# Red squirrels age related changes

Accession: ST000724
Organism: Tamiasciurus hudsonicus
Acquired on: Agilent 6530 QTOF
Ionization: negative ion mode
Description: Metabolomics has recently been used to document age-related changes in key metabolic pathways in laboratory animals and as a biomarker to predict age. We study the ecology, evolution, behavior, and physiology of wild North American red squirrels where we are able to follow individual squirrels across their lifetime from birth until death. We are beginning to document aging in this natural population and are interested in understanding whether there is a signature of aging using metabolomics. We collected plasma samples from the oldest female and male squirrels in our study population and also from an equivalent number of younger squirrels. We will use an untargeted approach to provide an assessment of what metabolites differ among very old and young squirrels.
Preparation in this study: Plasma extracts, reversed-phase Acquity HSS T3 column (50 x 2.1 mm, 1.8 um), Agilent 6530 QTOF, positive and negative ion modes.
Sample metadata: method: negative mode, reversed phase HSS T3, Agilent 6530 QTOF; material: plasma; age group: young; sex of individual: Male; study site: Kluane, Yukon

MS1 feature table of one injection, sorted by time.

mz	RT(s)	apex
102.956	287	1.3e3
249.086	288	1.4e3
265.030	292	1.9e3
187.014	292	6.5e3
245.005	292	2.4e3
259.013	292	2.3e3
281.100	293	7.3e3
349.084	293	1.6e3
254.928	293	2.2e3
289.897	294	2.8e3
291.893	294	2.6e3
243.998	294	1.5e3
257.819	295	3.5e3
308.113	295	3.5e3
303.922	295	2.0e3
379.090	295	5.1e3
357.109	295	5.0e3
255.822	295	3.6e3
134.061	295	2.9e3
338.892	295	2.6e3
246.038	296	8.2e3
236.009	296	5.3e3
214.027	296	4.5e3
557.260	296	3.2e3
164.835	296	2.5e3
216.024	296	1.5e3
238.006	296	1.4e3
398.081	296	1.3e3
223.061	296	1.2e3
190.927	301	1.4e3
369.082	301	1.3e3
203.082	307	1.4e3
164.927	308	1.6e3
205.013	309	1.4e3
293.113	310	3.5e3
205.010	310	1.4e3
252.088	314	1.3e3
197.025	315	1.7e3
273.008	315	4.6e3
257.072	316	1.5e3
164.931	316	1.3e3
207.050	316	1.9e3
252.087	318	2.6e3
261.103	321	6.2e3
259.109	321	4.2e3
555.244	322	1.8e3
222.015	327	1.9e3
197.007	327	3.7e3
266.996	327	3.6e3
226.934	327	1.3e3
261.902	328	2.5e3
365.052	328	1.5e3
262.977	328	1.3e3
199.018	328	1.3e3
262.909	328	3.8e3
359.034	328	3.2e3
263.902	328	2.1e3
256.969	328	1.5e3
264.907	329	2.6e3
299.083	329	1.3e3
131.071	329	2.4e3
207.051	329	1.9e3
220.062	335	2.5e3
242.944	338	1.4e3
363.144	338	1.5e3
341.088	339	3.5e3
59.015	339	2.2e3
606.231	339	1.9e3
199.058	339	4.2e3
467.132	340	2.6e3
431.154	340	2.3e3
189.030	340	2.0e3
159.065	340	1.3e3
215.033	340	2.1e3
367.065	345	3.8e3
257.819	345	2.0e3
357.036	345	1.9e3
260.054	346	2.0e3
197.021	346	1.4e3
151.039	347	1.7e3
159.066	352	4.9e3
160.842	353	6.5e3
233.007	353	5.5e3
325.860	353	1.3e3
172.040	353	1.9e3
121.029	354	6.0e3
222.977	354	3.4e3
290.891	354	1.8e3
162.839	354	5.7e3
164.835	355	1.9e3
188.092	356	7.1e3
173.081	358	2.4e3
207.053	360	1.4e3
178.977	368	2.1e3
197.034	368	1.4e3
510.155	372	3.4e3
457.154	372	1.3e3
242.944	378	1.3e3
199.058	379	1.6e3
197.023	379	1.4e3
135.045	385	7.6e3
231.077	387	3.9e3
158.115	388	1.5e3
158.082	389	2.2e3
397.106	389	4.0e3
429.117	389	2.7e3
419.088	390	1.6e3
199.057	393	2.1e3
189.029	393	1.5e3
249.088	396	2.3e3
223.014	400	3.1e3
233.043	400	5.6e3
59.015	400	2.3e3
353.100	400	1.4e3
250.034	400	1.4e3
381.111	404	4.1e3
403.095	404	1.7e3
239.143	404	1.6e3
283.134	405	4.7e3
413.122	405	3.7e3
102.957	409	1.7e3
444.211	409	1.7e3
480.190	410	3.1e3
241.118	410	2.2e3
283.083	410	1.8e3
215.031	411	1.3e3
192.066	413	2.2e3
215.034	414	1.3e3
273.133	415	1.4e3
145.063	415	1.4e3
172.097	419	2.7e3
207.051	420	1.8e3
163.040	423	5.5e3
164.928	425	1.7e3
242.944	425	1.4e3
197.022	428	1.7e3
257.819	431	2.0e3
413.173	431	1.7e3
143.071	432	2.4e3
138.020	432	1.3e3
206.081	434	4.2e3
223.014	434	2.1e3
331.119	435	1.6e3
215.032	435	1.4e3
233.042	435	6.1e3
121.065	435	1.4e3
201.028	436	1.6e3
163.039	441	1.4e3
179.047	452	1.6e3
413.122	453	6.5e3
403.093	453	2.8e3
435.104	453	1.3e3
204.066	454	4.3e3
205.066	455	1.4e3
208.061	457	2.6e3
225.113	459	2.5e3
222.991	460	1.6e3
233.020	460	1.4e3
245.093	461	3.3e3
337.150	462	2.2e3
197.022	464	1.5e3
375.132	464	1.9e3
421.136	465	2.5e3
179.054	466	1.5e3
181.017	469	1.4e3
248.980	469	1.3e3
144.045	469	2.5e3
180.973	471	1.9e3
469.116	472	2.2e3
297.098	472	1.7e3
291.108	472	1.8e3
186.113	473	3.8e3
401.182	473	2.9e3
274.069	473	1.4e3
215.091	474	2.2e3
248.984	474	1.7e3
336.109	476	2.6e3
255.822	478	2.3e3
498.256	478	2.3e3
363.070	481	4.3e3
175.022	481	1.7e3
353.041	481	2.0e3
377.135	484	2.5e3
205.839	484	2.3e3
173.081	485	1.9e3
196.025	485	4.0e3
387.166	487	2.0e3
207.051	487	1.6e3
313.081	487	1.3e3
257.819	489	2.2e3
207.836	490	2.2e3
163.040	490	1.8e3
242.944	491	1.5e3
174.956	493	6.1e3
361.151	493	1.7e3
190.928	496	1.6e3
164.928	500	1.7e3
259.118	500	1.6e3
303.108	502	4.6e3
397.116	502	1.9e3
